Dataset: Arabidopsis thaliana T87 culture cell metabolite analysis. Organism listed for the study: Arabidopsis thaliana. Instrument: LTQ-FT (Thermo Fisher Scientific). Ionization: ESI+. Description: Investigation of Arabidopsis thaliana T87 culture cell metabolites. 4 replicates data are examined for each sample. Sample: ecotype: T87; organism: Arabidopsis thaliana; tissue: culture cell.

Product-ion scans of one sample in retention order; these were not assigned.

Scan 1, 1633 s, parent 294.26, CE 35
[249.02,100%]
[250.00,9%]

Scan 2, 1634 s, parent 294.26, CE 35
[248.99,100%]
[249.98,11%]

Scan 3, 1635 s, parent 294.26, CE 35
[249.09,100%]
[250.14,11%]

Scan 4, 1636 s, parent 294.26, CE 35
[248.99,100%]
[250.10,9%]

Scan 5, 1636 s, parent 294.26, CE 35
[249.01,100%]
[250.01,10%]

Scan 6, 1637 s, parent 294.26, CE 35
[249.06,100%]
[250.17,8%]

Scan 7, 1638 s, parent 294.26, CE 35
[249.07,100%]
[250.08,9%]

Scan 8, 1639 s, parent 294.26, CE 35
[249.05,100%]
[250.16,11%]

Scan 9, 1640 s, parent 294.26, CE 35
[249.01,100%]
[249.97,10%]

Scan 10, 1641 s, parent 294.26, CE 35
[249.08,100%]
[250.08,10%]

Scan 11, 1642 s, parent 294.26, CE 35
[249.03,100%]
[250.08,7%]

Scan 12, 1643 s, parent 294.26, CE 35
[249.05,100%]
[250.09,10%]

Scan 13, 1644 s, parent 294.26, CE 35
[249.04,100%]
[250.15,10%]

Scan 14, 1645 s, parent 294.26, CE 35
[249.03,100%]
[250.15,11%]

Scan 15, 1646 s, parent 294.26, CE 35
[249.07,100%]
[250.15,11%]

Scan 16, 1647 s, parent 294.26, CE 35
[249.02,100%]
[250.10,11%]

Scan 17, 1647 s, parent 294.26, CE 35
[249.04,100%]
[250.13,11%]

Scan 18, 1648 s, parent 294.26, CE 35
[249.06,100%]
[250.13,10%]

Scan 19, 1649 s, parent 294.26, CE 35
[249.04,100%]
[250.10,10%]

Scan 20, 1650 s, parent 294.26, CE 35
[249.04,100%]
[250.01,10%]

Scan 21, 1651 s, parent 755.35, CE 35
[651.57,35%]
[672.05,83%]
[687.59,68%]
[688.62,93%]
[700.31,88%]
[712.10,30%]
[715.50,100%]
[723.44,35%]
[724.39,55%]
[731.77,68%]
[733.62,34%]
[734.65,33%]
[736.50,79%]
[738.15,98%]

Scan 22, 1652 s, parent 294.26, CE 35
[248.97,100%]
[250.06,10%]

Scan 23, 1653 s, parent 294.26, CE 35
[249.04,100%]
[250.08,10%]

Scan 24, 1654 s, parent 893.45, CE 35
[806.13,97%]
[808.31,41%]
[813.77,40%]
[823.86,38%]
[829.86,100%]
[836.00,41%]
[836.81,59%]
[857.72,52%]
[859.20,75%]
[860.40,40%]
[862.20,42%]
[863.21,53%]
[865.49,42%]
[867.06,89%]

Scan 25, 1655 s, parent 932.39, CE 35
[814.51,23%]
[817.92,42%]
[841.86,28%]
[854.78,51%]
[858.71,32%]
[882.30,100%]
[884.46,30%]
[885.47,37%]
[891.79,24%]
[898.86,31%]
[900.30,21%]
[903.29,38%]
[905.09,22%]
[909.84,25%]

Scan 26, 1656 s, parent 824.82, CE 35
[716.62,71%]
[753.44,70%]
[756.77,68%]
[761.57,59%]
[765.26,95%]
[768.18,58%]
[770.31,85%]
[775.68,79%]
[777.45,71%]
[782.91,100%]
[784.64,84%]
[797.43,56%]
[806.14,83%]
[809.35,96%]

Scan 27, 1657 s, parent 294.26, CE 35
[249.05,100%]
[250.06,11%]

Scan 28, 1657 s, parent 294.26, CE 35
[249.06,100%]
[250.12,11%]

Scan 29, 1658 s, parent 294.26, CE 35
[249.03,100%]
[250.01,11%]

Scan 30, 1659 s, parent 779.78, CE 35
[705.82,100%]
[706.60,90%]
[708.91,56%]
[712.66,82%]
[713.59,86%]
[723.16,86%]
[730.02,68%]
[730.91,94%]
[735.41,86%]
[737.43,68%]
[738.13,56%]
[739.34,80%]
[747.86,94%]
[751.71,64%]

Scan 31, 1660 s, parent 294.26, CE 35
[249.03,100%]
[250.11,10%]

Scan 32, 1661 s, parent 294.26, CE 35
[249.08,100%]
[250.10,8%]

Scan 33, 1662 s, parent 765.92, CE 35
[669.41,44%]
[680.37,46%]
[697.76,90%]
[704.92,76%]
[705.76,51%]
[716.23,58%]
[717.49,73%]
[718.76,68%]
[721.82,68%]
[722.72,48%]
[728.74,54%]
[738.76,100%]
[742.69,43%]
[752.77,54%]

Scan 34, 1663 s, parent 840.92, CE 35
[737.05,49%]
[747.97,54%]
[755.81,57%]
[759.88,45%]
[762.53,58%]
[775.00,38%]
[782.48,39%]
[783.66,100%]
[793.74,65%]
[799.71,56%]
[804.13,38%]
[807.25,48%]
[808.26,49%]
[813.34,56%]

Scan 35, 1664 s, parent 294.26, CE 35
[249.06,100%]
[250.00,10%]

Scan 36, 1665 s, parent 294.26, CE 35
[249.06,100%]
[250.08,9%]

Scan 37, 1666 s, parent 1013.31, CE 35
[933.30,52%]
[936.40,62%]
[938.14,47%]
[941.03,41%]
[955.28,43%]
[957.35,58%]
[977.42,47%]
[978.77,58%]
[983.51,39%]
[985.92,36%]
[992.20,43%]
[993.09,37%]
[994.23,100%]
[998.35,62%]

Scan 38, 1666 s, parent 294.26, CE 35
[249.07,100%]
[250.08,9%]

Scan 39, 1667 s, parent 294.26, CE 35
[249.04,100%]
[250.12,8%]

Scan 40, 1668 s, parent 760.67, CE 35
[680.62,100%]
[681.90,44%]
[692.57,48%]
[695.21,44%]
[696.63,46%]
[697.77,56%]
[700.66,98%]
[702.45,60%]
[706.86,54%]
[714.74,44%]
[723.89,47%]
[733.43,52%]
[737.47,79%]
[738.55,64%]

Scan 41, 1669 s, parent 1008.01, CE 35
[872.38,41%]
[920.04,34%]
[923.13,99%]
[948.61,52%]
[952.10,51%]
[953.35,62%]
[958.52,55%]
[960.57,69%]
[965.92,41%]
[975.86,60%]
[977.59,36%]
[981.85,66%]
[985.94,100%]
[986.59,51%]

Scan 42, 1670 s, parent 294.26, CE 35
[249.02,100%]
[250.04,11%]

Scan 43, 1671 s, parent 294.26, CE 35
[249.04,100%]
[250.07,10%]

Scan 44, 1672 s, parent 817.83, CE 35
[733.45,29%]
[741.53,30%]
[749.40,37%]
[751.86,29%]
[752.65,31%]
[766.55,45%]
[767.80,33%]
[772.66,100%]
[773.55,33%]
[774.52,23%]
[784.72,30%]
[793.18,27%]
[800.05,31%]
[803.23,35%]

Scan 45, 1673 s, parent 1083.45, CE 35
[983.40,51%]
[999.58,53%]
[1006.86,52%]
[1007.97,61%]
[1022.45,50%]
[1031.61,69%]
[1039.04,68%]
[1043.80,100%]
[1047.58,46%]
[1057.86,57%]
[1058.71,43%]
[1060.01,47%]
[1065.33,83%]
[1066.95,66%]

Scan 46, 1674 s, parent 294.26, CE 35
[249.00,100%]
[250.00,10%]

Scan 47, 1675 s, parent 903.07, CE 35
[756.24,28%]
[774.38,28%]
[794.05,100%]
[817.45,70%]
[841.19,96%]
[847.29,68%]
[864.06,31%]
[869.30,39%]
[871.52,60%]
[874.02,27%]
[875.20,43%]
[879.38,33%]
[880.29,26%]
[885.65,34%]

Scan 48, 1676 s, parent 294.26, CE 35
[249.06,100%]
[250.09,10%]

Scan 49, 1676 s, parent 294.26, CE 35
[249.09,100%]
[250.10,12%]

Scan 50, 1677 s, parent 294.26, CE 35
[249.09,100%]
[250.13,10%]

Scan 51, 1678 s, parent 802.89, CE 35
[714.84,36%]
[732.47,37%]
[733.24,34%]
[739.16,39%]
[749.37,61%]
[751.43,35%]
[752.65,75%]
[760.47,43%]
[764.87,46%]
[766.96,47%]
[773.19,100%]
[778.36,36%]
[781.98,34%]
[783.19,36%]

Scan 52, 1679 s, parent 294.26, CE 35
[249.08,100%]
[250.19,9%]

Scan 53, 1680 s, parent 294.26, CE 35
[249.01,100%]
[250.10,10%]

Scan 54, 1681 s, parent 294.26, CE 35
[249.02,100%]
[250.13,9%]

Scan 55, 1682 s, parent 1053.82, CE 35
[912.82,47%]
[970.19,55%]
[992.37,83%]
[996.02,47%]
[1001.45,100%]
[1003.63,81%]
[1004.58,82%]
[1006.59,47%]
[1009.69,52%]
[1018.20,55%]
[1020.37,54%]
[1033.37,55%]
[1035.61,66%]
[1036.87,92%]

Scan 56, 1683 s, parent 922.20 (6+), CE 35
[820.10,58%]
[841.37,69%]
[847.68,94%]
[866.85,100%]
[870.97,65%]
[893.85,57%]
[895.77,81%]
[897.55,54%]
[900.72,58%]
[945.93,79%]
[976.63,52%]
[982.10,56%]
[1008.28,61%]
[1020.49,63%]

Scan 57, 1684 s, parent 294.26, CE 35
[249.00,100%]
[250.01,8%]

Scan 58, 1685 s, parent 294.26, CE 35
[249.03,100%]
[250.09,10%]

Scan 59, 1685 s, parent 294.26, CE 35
[249.05,100%]
[250.07,9%]

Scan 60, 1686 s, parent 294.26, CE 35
[249.07,100%]
[250.12,12%]

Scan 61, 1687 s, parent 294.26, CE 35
[249.10,100%]
[250.07,11%]

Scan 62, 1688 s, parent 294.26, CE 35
[249.08,100%]
[250.16,9%]

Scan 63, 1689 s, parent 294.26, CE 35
[249.05,100%]
[250.14,10%]

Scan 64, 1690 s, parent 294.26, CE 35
[249.07,100%]
[250.15,9%]

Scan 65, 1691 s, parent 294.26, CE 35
[249.03,100%]
[249.98,11%]

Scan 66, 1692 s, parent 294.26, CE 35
[249.05,100%]
[250.04,8%]

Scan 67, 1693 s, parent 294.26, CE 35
[249.04,100%]
[250.05,10%]

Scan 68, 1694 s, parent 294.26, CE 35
[249.06,100%]
[250.18,9%]

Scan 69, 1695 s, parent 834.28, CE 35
[752.88,62%]
[753.93,100%]
[766.34,48%]
[767.44,47%]
[773.25,49%]
[788.53,60%]
[798.64,39%]
[799.36,42%]
[801.34,61%]
[805.31,36%]
[806.26,57%]
[807.35,97%]
[810.03,63%]
[817.09,80%]

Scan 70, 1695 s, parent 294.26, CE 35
[249.05,100%]
[250.16,8%]

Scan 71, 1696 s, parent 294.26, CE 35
[249.02,100%]
[250.11,9%]

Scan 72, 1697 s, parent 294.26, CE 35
[249.07,100%]
[250.18,10%]

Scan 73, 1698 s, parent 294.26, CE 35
[249.08,100%]
[250.19,9%]

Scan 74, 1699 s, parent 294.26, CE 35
[249.05,100%]
[250.10,8%]

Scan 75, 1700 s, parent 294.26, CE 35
[249.03,100%]
[250.09,11%]

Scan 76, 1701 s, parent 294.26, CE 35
[249.09,100%]
[250.15,9%]

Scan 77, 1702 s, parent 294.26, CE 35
[249.07,100%]
[250.14,8%]

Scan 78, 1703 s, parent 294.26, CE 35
[249.02,100%]
[250.07,9%]

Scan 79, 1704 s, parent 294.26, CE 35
[249.02,100%]
[250.07,10%]

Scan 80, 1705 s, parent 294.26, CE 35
[249.06,100%]
[250.17,10%]

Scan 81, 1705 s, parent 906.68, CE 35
[727.94,54%]
[809.44,74%]
[811.87,77%]
[816.05,68%]
[816.81,49%]
[819.19,83%]
[848.43,51%]
[852.10,100%]
[856.13,68%]
[860.00,63%]
[870.36,54%]
[879.52,63%]
[880.78,79%]
[881.97,57%]

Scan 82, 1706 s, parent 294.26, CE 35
[249.06,100%]
[250.15,10%]

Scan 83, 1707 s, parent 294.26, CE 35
[249.01,100%]
[250.09,10%]

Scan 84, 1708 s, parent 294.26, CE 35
[249.03,100%]
[250.05,9%]

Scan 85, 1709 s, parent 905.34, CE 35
[745.14,28%]
[767.25,28%]
[777.23,35%]
[791.92,32%]
[826.53,100%]
[847.52,50%]
[848.48,50%]
[850.58,55%]
[851.84,39%]
[876.29,54%]
[877.63,31%]
[880.31,57%]
[884.50,98%]
[888.92,28%]

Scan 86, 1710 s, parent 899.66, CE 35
[740.44,30%]
[785.86,39%]
[788.28,45%]
[792.42,46%]
[805.50,48%]
[820.55,43%]
[838.01,100%]
[849.64,45%]
[858.98,58%]
[867.22,31%]
[868.98,37%]
[872.43,32%]
[874.07,35%]
[879.69,35%]

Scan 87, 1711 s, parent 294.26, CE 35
[249.05,100%]
[250.09,9%]

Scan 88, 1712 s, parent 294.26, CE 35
[248.99,100%]
[250.03,10%]

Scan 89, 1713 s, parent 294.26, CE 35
[249.06,100%]
[250.17,9%]

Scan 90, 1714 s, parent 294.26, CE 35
[249.08,100%]
[250.09,11%]

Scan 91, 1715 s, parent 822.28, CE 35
[675.31,31%]
[730.43,43%]
[742.32,33%]
[753.45,31%]
[762.94,27%]
[770.60,35%]
[772.28,49%]
[777.55,30%]
[783.56,77%]
[784.81,39%]
[791.85,24%]
[803.89,100%]
[804.91,46%]
[809.18,23%]
